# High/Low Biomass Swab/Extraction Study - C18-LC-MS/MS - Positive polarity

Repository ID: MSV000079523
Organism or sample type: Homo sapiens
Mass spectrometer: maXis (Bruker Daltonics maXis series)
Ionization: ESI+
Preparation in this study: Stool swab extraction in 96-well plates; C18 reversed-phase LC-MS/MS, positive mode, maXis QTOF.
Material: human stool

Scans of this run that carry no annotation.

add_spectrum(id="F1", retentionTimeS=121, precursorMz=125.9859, x=[84.9590, 84.9890, 97.9904, 100.9888, 102.9705, 110.9786], abundance=[999, 271, 241, 48, 217, 337])

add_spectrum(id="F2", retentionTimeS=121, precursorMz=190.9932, x=[87.0439, 88.9098, 97.9589, 109.9401, 111.1148, 116.9658, 121.9693, 130.0871, 132.9598, 136.9485, 139.9886, 141.0529, 143.9966, 148.0950, 148.9673, 149.9659, 150.9662, 151.8420, 155.9758, 166.9811, 166.9964, 167.9781, 168.9705, 170.0119, 172.9460, 173.0558, 187.1274, 190.9929], abundance=[182, 193, 210, 121, 157, 146, 228, 375, 171, 132, 300, 207, 207, 164, 139, 375, 264, 250, 143, 157, 246, 999, 157, 103, 132, 246, 161, 260])

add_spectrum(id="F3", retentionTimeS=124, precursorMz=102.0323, x=[79.0167, 82.0204, 84.9587, 88.0231, 91.0253, 97.0300, 99.8591, 100.0320], abundance=[999, 78, 239, 965, 288, 370, 39, 278])

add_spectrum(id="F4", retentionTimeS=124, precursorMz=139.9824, x=[79.0161, 82.0258, 97.9609, 98.9592, 102.9705, 104.0283, 106.0333, 108.9604, 111.0980, 114.9597, 118.0520, 126.9700, 139.9796], abundance=[507, 842, 380, 492, 395, 298, 343, 261, 552, 261, 350, 485, 999])

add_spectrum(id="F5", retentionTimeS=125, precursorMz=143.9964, x=[84.9358, 84.9595, 97.0676, 98.9730, 104.0128, 120.0282, 121.9000, 121.9659, 122.0164, 125.0970, 125.9848, 127.0347, 143.9961], abundance=[435, 880, 346, 198, 791, 594, 386, 376, 504, 237, 999, 168, 781])

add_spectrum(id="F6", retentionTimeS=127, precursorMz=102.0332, x=[79.0181, 80.0214, 84.9230, 84.9598, 88.0222, 91.0238, 97.0277, 99.8889, 100.0318], abundance=[390, 106, 116, 104, 999, 228, 191, 46, 100])

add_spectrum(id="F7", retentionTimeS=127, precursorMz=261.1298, x=[77.0753, 97.9353, 126.9562, 156.0354, 176.0318, 177.1520, 177.9309, 192.0411, 195.7981, 201.0294, 203.0314, 204.0513, 219.1073, 221.0037, 221.0481, 234.0114, 242.0693, 244.0065, 256.0398, 261.1293], abundance=[20, 212, 304, 156, 128, 216, 168, 100, 116, 168, 232, 108, 160, 164, 400, 156, 100, 44, 292, 999])

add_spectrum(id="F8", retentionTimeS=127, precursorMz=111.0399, x=[79.0171, 87.0023, 88.0269, 91.0294, 95.0294, 97.0261, 97.0950, 98.9888, 99.0115, 101.0767], abundance=[618, 923, 999, 406, 161, 525, 127, 423, 432, 347])

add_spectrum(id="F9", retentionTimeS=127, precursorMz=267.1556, x=[156.1024, 172.0966, 180.9430, 184.9741, 186.1116, 188.0886, 189.1317, 206.9212, 206.9555, 209.1120, 216.9642, 223.1191, 224.0199, 225.1103, 226.9965, 227.8480, 232.9359, 242.0477, 245.0387, 245.9202, 250.1096], abundance=[456, 790, 715, 999, 567, 740, 937, 530, 456, 654, 642, 629, 765, 703, 580, 419, 715, 629, 296, 814, 333])

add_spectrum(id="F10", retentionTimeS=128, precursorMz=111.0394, x=[79.0161, 87.0015, 88.0224, 90.0080, 90.9289, 97.0245, 98.0238, 99.0116, 99.0838, 100.0360, 101.0188, 106.0148, 109.0350], abundance=[999, 447, 887, 461, 259, 265, 447, 426, 49, 461, 356, 454, 517])

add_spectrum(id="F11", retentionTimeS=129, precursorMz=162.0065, x=[80.9453, 81.9609, 90.8872, 97.9904, 105.0325, 114.9959, 121.9746, 129.0368, 131.0274, 138.9872, 139.9828, 141.9847, 143.0623, 143.9977, 145.0908, 148.0586, 149.9784], abundance=[271, 278, 200, 235, 178, 378, 314, 328, 293, 720, 999, 300, 385, 785, 307, 457, 357])

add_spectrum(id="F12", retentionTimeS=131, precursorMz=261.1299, x=[96.0244, 129.8874, 143.9936, 162.0097, 162.9017, 167.0719, 203.0344, 212.9591, 214.0630, 220.0206, 220.0914, 221.0420, 225.0656, 257.9362, 261.1314], abundance=[103, 137, 76, 81, 81, 162, 277, 93, 103, 44, 135, 106, 106, 130, 999])

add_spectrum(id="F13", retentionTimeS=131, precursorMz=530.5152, x=[105.0334, 187.0322, 207.0528, 236.8484, 250.9025, 284.7035, 293.0294, 293.9729, 304.1531, 307.1111, 314.7888, 342.0324, 353.8624, 398.9374, 413.2198, 433.9313, 434.0679, 445.2862, 454.9158, 459.8567, 507.4760, 507.5073, 510.0096, 514.2615, 519.0091, 519.5067, 520.0215, 528.0043], abundance=[487, 307, 307, 333, 410, 401, 401, 555, 521, 376, 461, 359, 401, 478, 401, 333, 307, 410, 376, 359, 376, 367, 555, 452, 999, 376, 452, 435])

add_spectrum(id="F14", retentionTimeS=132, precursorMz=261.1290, x=[105.0467, 137.1277, 143.9912, 159.1200, 159.9588, 162.0059, 175.0413, 179.0012, 180.0134, 182.0947, 196.0485, 196.9487, 203.0317, 206.1697, 207.0584, 219.0719, 220.0529, 221.0273, 221.0864, 232.0779, 238.9612, 243.0136, 243.2027, 251.1828, 256.1097, 259.1157, 261.1317], abundance=[135, 141, 178, 31, 96, 178, 127, 138, 133, 130, 150, 104, 237, 164, 164, 144, 127, 150, 121, 124, 96, 166, 141, 96, 87, 119, 999])

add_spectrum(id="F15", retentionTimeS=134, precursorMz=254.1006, x=[90.0683, 98.0041, 98.0179, 104.9896, 112.1145, 133.0835, 135.9706, 149.1273, 172.0946, 184.9794, 194.9948, 204.9325, 212.0084, 213.0199, 227.0024, 233.0299, 233.0687, 250.9339], abundance=[743, 139, 128, 999, 395, 546, 790, 500, 581, 523, 186, 523, 488, 790, 697, 732, 592, 453])

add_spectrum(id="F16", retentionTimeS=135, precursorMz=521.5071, x=[95.0100, 221.0687, 234.0873, 249.0761, 249.1106, 250.9150, 254.8894, 277.0630, 288.0747, 295.1978, 303.8896, 320.9279, 321.9329, 342.9116, 392.2544, 451.9859, 453.0898, 463.5004, 475.9315, 489.4855, 498.4925, 498.5666, 498.9905, 499.5259, 499.9837, 501.1136, 507.4975, 508.5109], abundance=[394, 303, 250, 295, 242, 447, 280, 409, 295, 310, 363, 439, 325, 272, 272, 416, 265, 250, 280, 431, 931, 394, 999, 340, 303, 310, 394, 318])

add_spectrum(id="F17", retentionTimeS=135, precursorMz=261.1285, x=[99.9385, 143.9969, 145.0021, 160.9864, 162.0046, 162.1084, 163.1454, 172.1050, 180.0188, 185.0254, 186.1142, 190.9982, 203.0383, 215.0764, 220.0175, 220.1473, 220.9327, 221.0155, 221.0361, 222.0008, 227.1642, 237.0044, 238.0615, 239.0411, 244.1337, 261.1310], abundance=[148, 215, 70, 109, 141, 116, 172, 183, 200, 35, 197, 151, 155, 18, 95, 193, 116, 253, 109, 144, 186, 123, 183, 239, 172, 999])

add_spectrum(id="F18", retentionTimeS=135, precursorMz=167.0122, x=[84.9583, 100.9867, 103.0552, 105.0345, 117.0367, 123.0286, 125.9867, 126.9525, 133.0331, 138.9919, 139.0458, 143.9957, 145.0189, 147.0611, 149.0060, 149.9675, 150.0855, 155.9881, 162.0056, 163.0104, 164.0495], abundance=[796, 241, 263, 291, 329, 291, 999, 198, 461, 280, 99, 307, 483, 88, 209, 719, 176, 274, 549, 285, 362])

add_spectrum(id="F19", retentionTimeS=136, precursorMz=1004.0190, x=[80.0551, 172.0998, 233.0815, 246.9063, 309.9606, 448.4845, 463.6888, 471.0515, 473.0905, 478.9290, 550.9303, 574.2150, 580.9186, 646.2682, 668.8013, 672.7147, 683.0052, 768.9186, 799.4103, 832.9603, 841.1745, 880.6005, 891.8578, 905.3270, 910.4310, 923.0181, 943.9876, 949.7379], abundance=[298, 446, 326, 425, 369, 446, 340, 354, 248, 290, 290, 347, 397, 376, 340, 361, 255, 326, 312, 354, 361, 262, 404, 446, 354, 595, 999, 255])

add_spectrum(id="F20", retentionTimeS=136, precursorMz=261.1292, x=[85.0274, 98.0297, 103.0128, 143.9912, 144.0103, 162.0071, 162.9270, 163.0210, 169.0152, 178.9081, 178.9986, 180.0134, 191.0092, 193.0066, 195.9511, 201.0632, 202.0596, 203.0335, 217.0403, 218.9425, 221.0243, 221.0480, 221.8764, 226.1465, 227.0054, 235.0831, 259.1125, 261.1312], abundance=[193, 78, 152, 349, 156, 137, 121, 143, 115, 115, 137, 87, 140, 106, 121, 168, 159, 227, 190, 137, 171, 128, 103, 128, 171, 109, 128, 999])

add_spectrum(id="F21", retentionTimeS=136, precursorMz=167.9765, x=[77.0386, 84.9594, 98.9532, 121.1000, 121.9745, 125.0903, 125.9863, 126.0505, 126.0907, 126.1108, 126.1331, 126.9539, 126.9696, 135.8687, 140.9796, 141.9917, 143.9963, 144.0174, 144.9606, 144.9830, 149.9686, 150.0149, 150.9685, 151.0418, 156.0676, 156.9830, 164.9891, 167.9775], abundance=[310, 255, 260, 230, 305, 240, 999, 270, 130, 195, 190, 300, 240, 220, 165, 210, 629, 300, 340, 340, 285, 315, 280, 205, 255, 250, 210, 989])

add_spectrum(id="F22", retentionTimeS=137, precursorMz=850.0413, x=[208.9624, 241.9548, 246.9126, 268.0436, 288.0005, 348.9279, 360.9473, 362.8535, 363.9641, 371.0456, 419.9233, 423.0090, 494.7959, 540.9335, 553.9537, 573.3721, 583.9656, 601.1120, 655.9810, 675.9771, 676.9794, 686.2097, 699.0605, 705.7524, 808.0103, 809.0056, 809.3741, 850.0432], abundance=[252, 317, 419, 333, 279, 226, 311, 333, 263, 333, 311, 263, 242, 306, 231, 263, 263, 285, 226, 285, 236, 231, 306, 333, 671, 435, 322, 999])

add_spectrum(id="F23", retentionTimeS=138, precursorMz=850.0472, x=[172.9930, 211.0629, 227.9200, 233.0755, 245.9348, 290.9197, 295.1979, 299.9342, 331.9846, 352.8234, 360.9285, 367.9996, 501.0024, 503.9617, 534.6677, 543.0026, 563.9706, 569.0546, 596.2669, 609.6483, 631.4392, 649.5681, 650.8203, 655.9734, 675.9792, 713.4904, 807.9969, 850.0394], abundance=[267, 199, 267, 233, 223, 204, 262, 252, 223, 209, 204, 310, 213, 194, 184, 257, 238, 199, 223, 194, 281, 238, 194, 247, 189, 267, 999, 364])

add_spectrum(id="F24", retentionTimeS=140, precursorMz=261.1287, x=[139.9993, 142.9886, 143.9957, 144.9902, 156.8560, 157.0279, 182.1082, 198.9656, 203.0354, 205.7703, 205.9357, 216.9642, 218.9337, 218.9778, 220.0324, 220.9387, 221.0452, 230.0772, 232.9299, 237.1483, 237.9665, 243.0168, 244.0748, 244.9577, 261.1319], abundance=[202, 99, 282, 184, 22, 179, 22, 233, 443, 76, 103, 291, 143, 220, 233, 251, 233, 175, 224, 215, 139, 327, 72, 305, 999])

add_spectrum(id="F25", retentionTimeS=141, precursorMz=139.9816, x=[82.0254, 97.0284, 98.0554, 100.0261, 109.0351, 113.0576, 116.9670, 117.0389, 117.9613, 123.0419, 124.9614, 126.9584], abundance=[999, 565, 358, 509, 519, 368, 537, 650, 330, 179, 471, 443])

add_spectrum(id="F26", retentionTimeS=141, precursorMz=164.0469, x=[80.9442, 82.9449, 84.9596, 87.0431, 98.9789, 105.0345, 105.0508, 116.9873, 121.1044, 121.9658, 122.9713, 123.9654, 128.9826, 139.9804, 140.9834, 141.9757, 142.9751, 144.9854, 146.9985, 153.0571, 154.0450, 158.0060], abundance=[633, 666, 308, 308, 291, 275, 400, 458, 541, 142, 350, 400, 308, 916, 275, 824, 450, 408, 400, 999, 308, 175])

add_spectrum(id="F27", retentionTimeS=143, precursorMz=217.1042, x=[84.9606, 107.8467, 118.9459, 125.9903, 131.9713, 135.9777, 147.0877, 153.8896, 157.0849, 157.9460, 158.0785, 160.0896, 160.9915, 162.1110, 170.1155, 174.1849, 174.9967, 176.9351, 181.9392, 183.1050, 189.9392, 194.9422, 199.1451, 201.1083, 211.9622, 213.1564, 213.1826, 217.1058], abundance=[154, 170, 88, 154, 107, 198, 91, 157, 189, 44, 135, 160, 220, 126, 57, 166, 138, 116, 38, 166, 104, 141, 166, 170, 97, 210, 35, 999])

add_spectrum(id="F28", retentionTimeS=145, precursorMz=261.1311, x=[97.9903, 143.9934, 162.0046, 165.0146, 179.0012, 183.8616, 195.0420, 197.0045, 202.1104, 203.0244, 203.9887, 209.1492, 215.8907, 220.9386, 227.0653, 236.9768, 242.0506, 243.8697, 251.1387, 256.9503, 256.9727, 258.9397, 259.1220, 259.3013, 261.1316], abundance=[121, 260, 71, 103, 145, 50, 168, 92, 74, 260, 186, 112, 92, 118, 98, 145, 165, 109, 133, 100, 112, 118, 154, 186, 999])

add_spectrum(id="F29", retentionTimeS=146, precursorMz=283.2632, x=[85.1007, 111.0413, 167.0667, 172.0998, 177.1122, 181.1569, 185.1579, 200.1254, 221.0893, 223.2111, 225.0356, 225.1490, 239.1671, 242.0475, 242.2765, 244.8052, 253.2224, 281.2485], abundance=[586, 173, 733, 852, 680, 533, 733, 733, 999, 493, 639, 586, 959, 933, 493, 120, 67, 693])

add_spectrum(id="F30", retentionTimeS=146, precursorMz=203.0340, x=[99.1154, 103.8539, 109.0994, 114.9958, 116.0035, 116.9743, 123.0374, 131.9689, 143.9961, 144.1037, 156.9854, 157.9984, 162.0084, 162.9651, 162.9981, 163.0158, 179.0011, 180.0181, 181.0392, 186.0599, 194.7866, 203.0300], abundance=[86, 335, 442, 364, 421, 549, 328, 164, 956, 314, 264, 421, 999, 328, 400, 378, 364, 328, 221, 335, 121, 328])

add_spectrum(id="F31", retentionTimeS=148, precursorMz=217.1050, x=[80.0000, 83.0879, 87.0412, 97.9923, 105.0345, 117.0259, 129.0255, 146.9984, 147.1190, 154.9717, 154.9890, 160.9889, 176.9350, 178.9932, 194.9457, 194.9810, 198.0495, 201.1139, 217.1027], abundance=[340, 254, 192, 131, 164, 94, 307, 147, 151, 119, 197, 266, 197, 127, 279, 205, 291, 205, 999])

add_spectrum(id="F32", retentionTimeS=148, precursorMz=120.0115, x=[88.0196, 96.9911, 97.0205, 102.0565, 108.0222, 109.0392, 118.0196, 120.0112], abundance=[359, 435, 461, 393, 623, 512, 401, 999])

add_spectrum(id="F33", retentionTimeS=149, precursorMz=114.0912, x=[89.9439, 104.0121, 114.0931], abundance=[175, 236, 999])

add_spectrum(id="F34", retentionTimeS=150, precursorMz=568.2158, x=[116.9593, 167.9417, 195.0727, 199.0722, 247.9510, 254.1011, 277.9641, 278.0668, 305.0588, 308.9430, 332.8292, 337.1058, 366.1447, 369.4122, 373.1819, 378.9189, 384.0503, 393.9180, 401.9891, 440.0366, 456.1762, 497.4487, 497.5108, 510.0636, 528.9367, 532.5414, 541.1557, 565.9602], abundance=[495, 441, 468, 567, 396, 378, 684, 459, 414, 387, 486, 999, 396, 459, 378, 405, 630, 432, 432, 468, 441, 432, 477, 585, 441, 558, 441, 387])

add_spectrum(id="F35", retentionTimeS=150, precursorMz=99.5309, x=[79.0161, 88.0240, 89.9722, 97.0278], abundance=[342, 999, 112, 701])

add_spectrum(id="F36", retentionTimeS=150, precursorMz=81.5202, x=[78.9578, 79.0190], abundance=[198, 999])

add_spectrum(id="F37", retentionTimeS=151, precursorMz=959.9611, x=[254.0934, 367.1269, 382.3517, 400.9415, 458.0338, 475.1167, 499.0642, 504.6896, 547.5479, 574.4060, 580.0425, 594.7921, 637.5091, 651.6323, 688.8532, 725.7896, 729.7426, 733.6685, 768.5443, 828.9491, 875.9875, 902.0643, 940.9725, 941.4604, 942.9923, 950.4923, 957.9797, 959.9615], abundance=[405, 504, 576, 684, 567, 522, 387, 531, 720, 504, 540, 486, 414, 639, 594, 495, 414, 342, 504, 378, 378, 405, 792, 378, 369, 369, 441, 999])

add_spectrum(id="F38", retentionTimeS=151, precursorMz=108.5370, x=[87.0042, 94.0590, 96.0088, 97.0284, 97.9432, 106.0292], abundance=[279, 285, 310, 999, 310, 385])

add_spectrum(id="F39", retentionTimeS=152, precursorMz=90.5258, x=[79.0174, 80.0178, 87.0041, 88.0233], abundance=[999, 342, 210, 817])

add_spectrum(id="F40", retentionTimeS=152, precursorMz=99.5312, x=[79.0172, 87.0041, 87.9283, 88.0226, 97.0261, 97.9924], abundance=[503, 409, 275, 999, 510, 235])

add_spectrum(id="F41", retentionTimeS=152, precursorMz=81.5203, x=[79.0177, 80.0196], abundance=[999, 291])

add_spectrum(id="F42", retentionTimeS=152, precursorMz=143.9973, x=[84.9603, 85.0384, 97.9943, 98.9730, 101.0128, 101.9541, 102.9725, 103.0512, 104.0101, 106.8743, 108.9936, 119.0131, 121.9697, 122.0383, 125.9882, 126.9876, 129.8897, 131.9781, 143.9979], abundance=[999, 170, 280, 280, 170, 649, 529, 280, 400, 50, 210, 180, 529, 509, 659, 220, 160, 599, 589])

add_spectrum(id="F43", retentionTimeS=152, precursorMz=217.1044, x=[80.9525, 85.1026, 105.0284, 111.1189, 144.1010, 158.0796, 171.9695, 172.0972, 177.9813, 180.9483, 181.0152, 189.0196, 193.0012, 195.0504, 195.9511, 195.9734, 204.0558, 211.2016, 217.1055], abundance=[177, 159, 95, 104, 71, 117, 108, 93, 91, 97, 133, 115, 110, 164, 86, 104, 108, 119, 999])

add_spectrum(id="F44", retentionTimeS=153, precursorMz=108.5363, x=[90.9441, 97.0264, 99.9585, 101.8558, 103.0269], abundance=[711, 121, 575, 454, 999])

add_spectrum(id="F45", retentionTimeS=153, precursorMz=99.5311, x=[79.0214, 87.0041, 88.0220, 97.0271, 97.9923], abundance=[476, 587, 999, 970, 238])

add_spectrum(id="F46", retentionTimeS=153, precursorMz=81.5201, x=[79.0179, 79.0833], abundance=[999, 121])

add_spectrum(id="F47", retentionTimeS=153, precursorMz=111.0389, x=[79.0196, 88.0271, 97.0290, 97.1067, 99.0145, 100.1354], abundance=[604, 776, 503, 137, 999, 115])

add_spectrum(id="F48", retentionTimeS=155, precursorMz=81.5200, x=[79.0170, 79.0568, 79.0912], abundance=[999, 131, 77])

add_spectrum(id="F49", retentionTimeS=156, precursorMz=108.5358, x=[86.0053, 87.0036, 88.0253, 95.0121], abundance=[999, 737, 655, 819])

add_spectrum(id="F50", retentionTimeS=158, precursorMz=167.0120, x=[84.9594, 85.9171, 105.0386, 106.0354, 118.9307, 124.0939, 125.9895, 126.9876, 128.0203, 128.0406, 130.9615, 133.0287, 138.0139, 138.0910, 139.0529, 139.8441, 139.9900, 143.9956, 144.1297, 145.0064, 148.0224, 148.9794, 149.8178, 149.9671, 151.0982, 151.9940, 162.0073, 163.0262], abundance=[999, 151, 265, 73, 146, 234, 879, 281, 297, 208, 281, 276, 177, 213, 265, 255, 286, 525, 104, 281, 255, 213, 286, 375, 260, 281, 172, 260])

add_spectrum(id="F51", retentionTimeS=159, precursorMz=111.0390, x=[77.9997, 79.0170, 79.0480, 87.0023, 88.0206, 89.0505, 90.0099, 96.0146, 97.0127, 97.0305, 97.9885, 99.0119, 99.0383, 99.0600, 99.9784, 100.0364, 102.0280], abundance=[568, 492, 53, 379, 492, 235, 515, 515, 613, 999, 333, 590, 76, 114, 83, 401, 439])
